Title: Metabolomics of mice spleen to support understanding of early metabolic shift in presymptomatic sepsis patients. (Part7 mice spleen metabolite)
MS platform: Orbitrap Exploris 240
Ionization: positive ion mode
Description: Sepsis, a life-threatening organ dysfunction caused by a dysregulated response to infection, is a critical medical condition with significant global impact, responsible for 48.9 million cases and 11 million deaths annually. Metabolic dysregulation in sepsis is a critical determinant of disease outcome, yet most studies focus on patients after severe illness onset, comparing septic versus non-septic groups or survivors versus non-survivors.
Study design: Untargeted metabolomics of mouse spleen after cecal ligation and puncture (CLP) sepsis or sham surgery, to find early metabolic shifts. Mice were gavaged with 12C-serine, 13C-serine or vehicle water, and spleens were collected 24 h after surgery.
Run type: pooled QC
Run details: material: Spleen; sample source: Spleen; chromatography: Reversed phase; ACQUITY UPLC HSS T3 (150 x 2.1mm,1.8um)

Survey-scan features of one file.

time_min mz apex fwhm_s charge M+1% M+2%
7.85 81.070 4.8e5 5 - - -
7.85 237.147 4.2e5 7 - - -
7.85 137.132 3.1e5 3 - - -
7.86 317.244 7.2e5 3 - - -
7.87 102.091 3.2e5 5 - - -
7.88 174.992 1.6e6 3 - - -
7.88 534.255 1.0e6 3 - - -
7.88 350.987 6.7e5 3 - - -
7.88 254.994 6.1e5 3 - - -
7.88 98.984 5.7e5 3 - - -
7.88 348.990 5.6e5 3 - - -
7.88 176.989 5.1e5 3 - - -
7.89 923.485 5.0e5 5 - - -
7.89 244.206 4.1e5 3 - - -
7.90 376.260 2.2e6 3 1 21 -
7.90 831.139 9.0e5 4 - - -
7.90 831.239 4.5e5 5 - - -
7.90 831.339 4.2e5 5 - - -
7.90 830.937 4.0e5 3 2 120 -
7.92 831.039 4.2e5 4 2 72 -
7.92 923.378 3.8e5 4 3 88 -
7.92 923.266 3.5e5 5 3 165 -
7.92 308.186 3.5e5 3 - - -
7.92 197.154 3.5e5 20 - - -
7.93 202.180 7.3e5 3 - - -
7.93 755.674 4.8e5 5 - - -
7.93 266.139 4.1e5 3 - - -
7.93 755.583 3.0e5 5 - - -
7.93 210.185 2.9e5 3 - - -
7.94 242.212 4.3e5 5 - - -
7.95 620.291 8.4e5 3 - - -
7.97 225.149 1.4e6 3 - - -
7.97 97.101 6.2e5 3 - - -
7.97 396.274 2.9e5 3 - - -
7.98 139.148 1.2e6 3 - - -
7.98 81.070 1.2e6 3 - - -
7.98 309.204 5.4e5 5 - - -
7.98 177.127 5.1e5 4 - - -
7.98 277.179 3.6e5 4 - - -
7.98 135.080 3.3e5 3 - - -
7.98 187.148 3.0e5 4 - - -
7.98 205.159 2.9e5 5 - - -
7.98 179.107 2.7e5 5 - - -
7.99 249.185 6.9e5 4 - - -
7.99 427.317 3.4e5 4 - - -
7.99 223.169 2.8e5 27 - - -
8.00 360.324 2.8e6 21 1 24 -
8.00 209.154 1.4e6 3 - - -
8.00 213.149 2.9e5 11 - - -
8.01 225.196 1.2e6 3 - - -
8.01 228.269 7.1e5 4 - - -
8.01 376.298 5.9e5 19 - - -
8.01 285.206 2.8e5 5 - - -
8.01 339.214 2.7e5 4 - - -
8.03 295.190 5.4e5 3 - - -
8.03 318.281 5.2e5 3 - - -
8.03 299.062 4.6e5 9 - - -
8.03 490.265 3.9e5 3 - - -
8.03 446.238 3.8e5 3 - - -
8.03 267.195 2.8e5 18 - - -
8.04 198.185 7.9e5 3 - - -
8.06 288.290 9.1e5 7 - - -
8.06 227.201 7.9e5 3 - - -
8.07 381.298 5.8e5 29 1 30 -
8.07 648.149 4.1e5 3 - - -
8.07 369.384 3.5e5 13 - - -
8.07 319.175 3.3e5 3 - - -
8.07 384.275 3.2e5 5 - - -
8.07 210.185 3.0e5 3 - - -
8.08 249.206 1.7e6 4 1 15 -
8.08 302.269 1.2e6 3 - - -
8.08 437.193 3.7e5 3 - - -
8.08 184.170 3.7e5 4 - - -
8.08 251.173 3.1e5 3 - - -
8.08 119.086 3.1e5 3 - - -
8.09 614.181 2.5e6 3 1 37 -
8.09 684.164 1.6e6 3 1 37 -
8.09 219.138 1.3e6 3 - - -
8.09 620.364 4.4e5 3 - - -
8.09 173.154 4.0e5 4 - - -
8.09 254.211 4.0e5 3 - - -
8.09 271.188 2.8e5 7 - - -
8.11 217.122 8.2e5 3 - - -
8.11 230.248 7.6e5 3 - - -
8.11 214.253 4.6e5 4 - - -
8.11 283.188 2.8e5 3 - - -
8.12 331.217 4.0e5 3 - - -
8.14 171.102 1.9e6 3 1 8 -
8.14 189.112 7.4e5 3 - - -
8.14 129.055 7.3e5 3 - - -
8.14 253.180 4.7e5 6 - - -
8.14 143.070 4.6e5 3 - - -
8.14 706.328 3.4e5 3 - - -
8.14 111.044 3.2e5 3 - - -
8.15 227.164 2.1e6 4 1 16 -
8.15 209.154 1.6e6 4 1 13 -
8.15 249.146 8.6e5 4 - - -
8.15 177.127 4.3e5 4 - - -
8.15 135.117 3.8e5 4 - - -
8.15 153.127 3.6e5 4 - - -
8.15 253.141 3.2e5 4 - - -
8.15 219.174 2.9e5 6 - - -
8.16 256.227 2.8e6 3 1 17 -
8.16 221.117 1.2e6 3 - - -
8.16 278.209 1.2e6 3 - - -
8.16 290.269 1.0e6 3 - - -
8.16 277.180 9.8e5 3 - - -
8.16 310.235 7.5e5 4 - - -
8.16 135.080 5.1e5 3 - - -
8.16 201.127 3.8e5 3 - - -
8.16 294.206 3.5e5 5 - - -
8.16 149.096 3.0e5 7 - - -
8.16 149.060 2.8e5 3 - - -
8.17 172.170 2.1e6 3 1 10 -
8.17 387.193 3.4e5 3 - - -
8.21 347.125 1.3e6 5 1 24 -
8.21 311.128 5.5e5 3 - - -
8.21 223.075 3.1e5 4 - - -
8.21 252.172 2.8e5 3 - - -
8.21 356.186 2.7e5 5 - - -
8.23 230.248 4.1e5 4 - - -
8.23 129.127 3.4e5 3 - - -
8.25 177.055 8.4e5 3 - - -
8.25 163.039 5.2e5 4 - - -
8.25 251.128 4.3e5 3 - - -
8.25 689.929 3.5e5 3 - - -
8.25 203.143 2.8e5 3 - - -
8.26 623.388 9.7e5 4 - - -
8.26 239.162 9.7e5 4 - - -
8.26 111.117 9.1e5 5 - - -
8.26 304.300 6.9e5 3 - - -
8.26 263.082 5.7e5 3 - - -
8.26 602.378 3.2e5 3 - - -
8.27 535.335 1.9e6 3 2 53 -
8.27 557.850 1.1e6 3 - - -
8.27 579.863 8.9e5 3 - - -
8.27 229.143 6.0e5 3 - - -
8.27 99.008 3.7e5 3 - - -
8.28 297.083 2.8e6 3 - - -
8.28 513.322 1.5e6 3 2 65 -
8.28 315.093 1.2e6 3 - - -
8.28 337.075 1.0e6 3 - - -
8.28 224.062 8.4e5 3 - - -
8.28 332.120 7.9e5 3 - - -
8.28 491.811 7.5e5 3 - - -
8.28 299.062 7.3e5 3 - - -
8.28 469.798 6.6e5 3 - - -
8.28 298.082 6.0e5 3 - - -
8.28 225.060 5.9e5 4 - - -
8.28 430.888 4.9e5 3 - - -
8.28 299.078 4.4e5 3 - - -
8.28 432.885 4.3e5 3 - - -
8.28 346.135 3.2e5 3 - - -
8.28 428.891 2.8e5 3 - - -
8.28 452.870 2.7e5 3 - - -
8.29 288.290 1.6e6 3 1 17 -
8.29 268.227 7.4e5 5 - - -
8.29 447.283 7.0e5 3 2 54 -
8.29 788.480 5.5e5 3 - - -
8.29 288.253 4.4e5 3 - - -
8.29 425.270 4.4e5 3 - - -
8.30 612.374 3.4e5 3 - - -
8.31 325.201 6.1e5 3 - - -
8.32 689.427 4.5e5 4 2 90 -
8.32 185.154 4.4e5 3 - - -
8.32 167.143 3.7e5 3 - - -
8.33 623.388 1.7e6 3 2 70 -
8.33 645.401 1.3e6 4 2 72 -
8.33 667.414 7.6e5 4 2 74 -
8.34 579.361 2.8e6 4 2 68 -
8.34 601.374 2.3e6 3 2 66 -
8.34 249.183 1.0e6 4 1 12 -
8.34 209.190 8.6e5 4 - - -
8.34 191.179 7.5e5 4 - - -
8.34 135.117 4.0e5 4 - - -
8.34 337.271 3.9e5 11 - - -
8.34 153.127 3.2e5 4 - - -
8.36 327.078 2.6e6 3 1 17 -
8.36 310.201 6.6e5 3 - - -
8.36 315.157 2.9e5 3 - - -
8.37 469.296 2.8e6 4 2 52 -
8.37 447.283 2.0e6 3 2 54 -
8.37 294.206 1.1e6 3 - - -
8.37 876.532 8.3e5 3 1 44 -
8.37 221.117 5.2e5 5 - - -
8.37 920.558 4.4e5 3 1 59 -
8.37 272.258 4.2e5 3 - - -
8.37 288.253 3.0e5 5 - - -
8.37 237.185 3.0e5 9 - - -
8.37 964.585 2.8e5 3 - - -
8.38 700.427 2.1e6 3 1 40 9
8.38 744.453 2.0e6 3 1 49 -
8.38 788.479 1.6e6 3 1 50 14
8.38 231.159 1.6e6 3 - - -
8.38 425.270 1.2e6 4 2 54 -
8.38 832.505 1.2e6 3 1 51 -
8.38 175.096 7.6e5 3 - - -
8.38 403.256 6.9e5 3 2 45 -
8.38 211.169 4.6e5 10 - - -
8.38 101.023 4.6e5 3 - - -
8.38 119.034 4.5e5 3 - - -
8.38 269.173 3.0e5 3 - - -
8.38 392.243 2.7e5 3 - - -
8.39 656.401 1.8e6 4 1 43 10
8.39 612.374 1.6e6 3 1 34 -
8.39 568.348 1.3e6 3 1 34 -
8.39 524.322 9.2e5 3 1 32 -
8.39 480.296 6.3e5 3 - - -
8.39 436.270 3.7e5 3 - - -
8.40 309.206 1.9e6 3 - - -
8.41 367.257 4.9e5 3 - - -
8.43 183.102 4.7e5 5 - - -
8.43 256.191 4.2e5 3 - - -
8.43 330.227 3.1e5 3 - - -
8.43 296.222 3.0e5 3 - - -
8.44 239.164 1.8e6 3 1 16 -
8.44 368.301 4.0e5 3 - - -
8.44 205.159 3.9e5 3 - - -
8.45 310.201 8.2e5 3 - - -
8.45 198.185 3.5e5 3 - - -
8.46 289.194 2.7e5 3 - - -
8.48 291.195 1.0e6 3 1 21 -
8.48 331.188 9.7e5 3 - - -
8.48 301.248 6.5e5 3 - - -
8.48 165.055 3.5e5 3 - - -
8.48 253.143 3.2e5 5 - - -
8.50 365.278 7.1e5 4 - - -
8.50 240.232 3.2e5 3 - - -
8.52 277.180 2.8e6 3 1 18 -
8.52 203.107 1.9e6 3 1 13 -
8.52 221.117 1.4e6 4 1 13 -
8.52 280.248 7.5e5 4 - - -
8.52 238.144 6.4e5 3 - - -
8.52 263.222 5.3e5 4 - - -
8.52 294.206 4.1e5 3 - - -
8.52 315.135 3.2e5 3 - - -
8.53 354.285 2.0e6 4 1 19 -
8.53 320.243 3.5e5 7 - - -
8.54 230.211 3.8e5 4 - - -
8.61 256.300 8.2e5 4 1 17 -
8.62 235.169 1.1e6 4 1 19 -
8.66 267.157 7.5e5 3 - - -
8.66 189.112 6.7e5 3 - - -
8.66 87.044 6.0e5 3 - - -
8.67 129.055 5.9e5 3 - - -
8.70 332.279 5.3e5 3 - - -
8.70 279.232 4.7e5 4 - - -
8.70 337.235 4.6e5 3 - - -
8.70 297.243 4.2e5 4 - - -
8.70 315.253 3.6e5 3 - - -
8.71 315.264 8.3e5 6 1 19 -
8.71 382.295 4.5e5 3 - - -
8.75 189.073 1.4e6 81 - - -
8.75 219.174 3.4e5 8 - - -
8.76 212.201 5.2e5 4 - - -
8.76 161.096 4.8e5 5 - - -
8.76 267.172 4.7e5 7 - - -
8.76 279.204 3.6e5 3 - - -
8.76 177.127 3.4e5 5 - - -
8.76 98.984 3.1e5 3 - - -
8.76 211.109 3.0e5 3 - - -
8.76 163.075 2.9e5 6 - - -
8.77 297.204 5.9e5 73 - - -
8.77 682.290 5.4e5 61 - - -
8.80 467.239 1.5e6 3 1 39 -
8.80 444.362 1.1e6 5 1 28 -
8.80 451.276 1.1e6 5 1 27 -
8.80 213.149 9.0e5 4 - - -
8.80 412.335 5.5e5 3 - - -
8.80 457.357 5.1e5 3 - - -
8.80 513.244 4.4e5 3 - - -
8.80 503.289 4.1e5 4 - - -
8.80 107.587 3.5e5 3 - - -
8.80 497.272 3.4e5 3 - - -
8.80 603.214 2.9e5 3 - - -
8.82 429.340 2.2e6 3 - - -
8.82 315.301 1.8e6 3 1 18 -
8.82 202.078 1.8e6 5 1 11 -
8.82 841.652 1.5e6 3 - - -
8.82 540.269 1.5e6 3 1 42 -
8.82 376.293 1.3e6 3 - - -
8.82 879.551 1.0e6 3 - - -
8.82 863.587 9.3e5 3 - - -
8.82 316.321 7.0e5 3 - - -
8.82 581.232 6.8e5 3 1 27 -
8.82 413.320 6.1e5 3 - - -
8.82 93.628 5.9e5 3 - - -
8.82 868.656 4.8e5 3 - - -
8.82 203.086 4.5e5 4 - - -
8.82 94.180 4.2e5 3 - - -
8.82 474.354 4.0e5 4 - - -
8.82 613.169 4.0e5 4 - - -
8.83 783.553 1.4e6 3 1 53 -
8.83 778.598 6.9e5 3 1 43 -
8.83 271.238 3.4e5 3 - - -
8.84 257.211 1.2e6 5 - - -
8.84 349.259 6.8e5 4 - - -
8.85 310.310 1.3e6 12 1 21 -
8.85 366.285 8.7e5 3 1 24 -
8.85 387.214 6.8e5 3 - - -
8.85 310.201 3.0e5 3 - - -
8.85 239.070 2.9e5 3 - - -
8.86 335.125 1.4e6 3 1 17 -
8.86 248.258 4.4e5 3 - - -
8.86 380.301 3.3e5 2 - - -
8.87 163.039 1.7e6 5 - - -
8.87 265.216 4.9e5 4 - - -
8.87 195.102 4.7e5 4 - - -
8.88 266.209 1.2e6 3 - - -
8.88 223.097 4.2e5 4 - - -
8.89 269.248 4.7e5 5 - - -
8.91 378.249 3.0e5 3 - - -
8.92 361.222 1.9e6 4 1 18 -
8.92 383.204 8.4e5 3 1 24 -
8.92 129.055 6.1e5 4 - - -
8.92 281.173 4.6e5 3 - - -
8.92 203.128 3.9e5 6 - - -
8.92 143.070 2.8e5 5 - - -
8.94 297.082 2.6e6 3 - - -
8.94 222.183 1.4e6 3 1 11 -
8.94 223.064 1.1e6 3 - - -
8.94 167.055 7.5e5 3 - - -
8.94 371.101 7.1e5 3 1 32 -
8.94 298.082 5.6e5 3 - - -
8.94 299.062 3.8e5 3 - - -
8.94 299.079 3.1e5 3 - - -
8.94 149.045 2.7e5 3 - - -
8.98 233.211 5.3e5 3 - - -
8.98 181.049 4.7e5 3 - - -
8.98 317.115 4.3e5 3 - - -
8.98 359.291 3.0e5 5 - - -
9.00 185.117 2.2e6 4 1 12 -
9.00 129.055 3.9e5 5 - - -
9.00 281.173 3.3e5 3 - - -
9.00 332.331 3.2e5 3 - - -
9.00 217.143 3.1e5 9 - - -
9.01 399.235 5.8e5 5 1 22 -
9.01 359.243 3.1e5 3 - - -
9.01 277.237 2.8e5 3 - - -
9.04 271.227 1.4e6 5 1 16 -
9.04 285.242 8.7e5 5 1 17 -
9.06 275.222 7.7e5 4 - - -
9.07 191.086 1.6e6 4 1 18 -
9.07 233.190 8.8e5 4 - - -
9.07 275.258 7.4e5 4 - - -
9.07 292.285 6.5e5 4 - - -
9.07 355.215 3.7e5 3 - - -
9.07 415.247 2.9e5 6 - - -
9.08 719.491 7.9e5 3 1 35 -
9.08 357.244 4.4e5 5 - - -
9.09 380.301 1.9e6 5 1 17 -
9.09 397.237 6.5e5 6 1 23 -
9.09 392.281 6.4e5 5 - - -
9.09 406.297 2.9e5 5 - - -
9.11 321.167 6.1e5 4 - - -
9.11 297.082 5.0e5 5 - - -
9.12 200.201 1.2e6 5 1 13 -
9.14 416.367 1.5e6 3 1 27 -
9.14 363.320 3.4e5 4 - - -
9.14 421.323 3.0e5 4 - - -
9.18 247.227 7.7e5 7 1 17 -
9.19 440.268 2.5e6 4 1 22 -
9.19 443.205 2.1e6 3 1 18 -
9.19 336.311 2.1e6 3 1 19 -
9.19 421.223 1.2e6 3 1 22 -
9.19 319.284 8.8e5 3 1 19 -
9.19 459.179 8.1e5 3 1 20 -
9.19 423.241 5.9e5 4 1 24 -
9.19 467.205 2.9e5 4 - - -
9.20 291.253 1.2e6 9 1 19 -
9.20 416.268 1.1e6 3 1 20 -
9.20 326.378 3.6e5 4 - - -
9.21 308.280 6.1e5 6 1 16 -
9.21 352.306 5.4e5 8 - - -
9.21 335.279 5.0e5 9 1 22 -
9.21 396.332 4.1e5 8 - - -
9.21 255.232 3.4e5 11 - - -
9.21 440.358 3.3e5 7 - - -
9.22 273.185 1.4e6 5 1 18 -
9.25 394.280 1.3e6 5 1 19 -
9.25 323.200 4.1e5 4 - - -
9.25 415.210 3.6e5 5 - - -
9.26 571.418 2.8e6 3 1 31 -
9.26 313.178 2.5e6 4 1 17 6
9.26 183.174 2.1e6 4 1 15 -
9.26 359.243 1.8e6 5 1 19 -
9.26 292.248 1.4e6 4 - - -
9.26 579.404 6.2e5 3 - - -
9.26 318.244 5.9e5 4 - - -
9.26 95.085 4.7e5 4 - - -
9.26 574.449 4.6e5 3 - - -
9.26 301.218 4.6e5 4 - - -
9.26 109.101 4.0e5 5 - - -
9.26 468.308 3.9e5 4 - - -
9.26 372.347 3.2e5 4 - - -
9.26 201.185 3.0e5 4 - - -
9.26 637.468 2.9e5 21 2 75 -
9.28 487.231 1.0e6 3 1 26 -
9.28 465.249 9.9e5 4 1 23 -
9.28 363.311 7.7e5 4 1 20 -
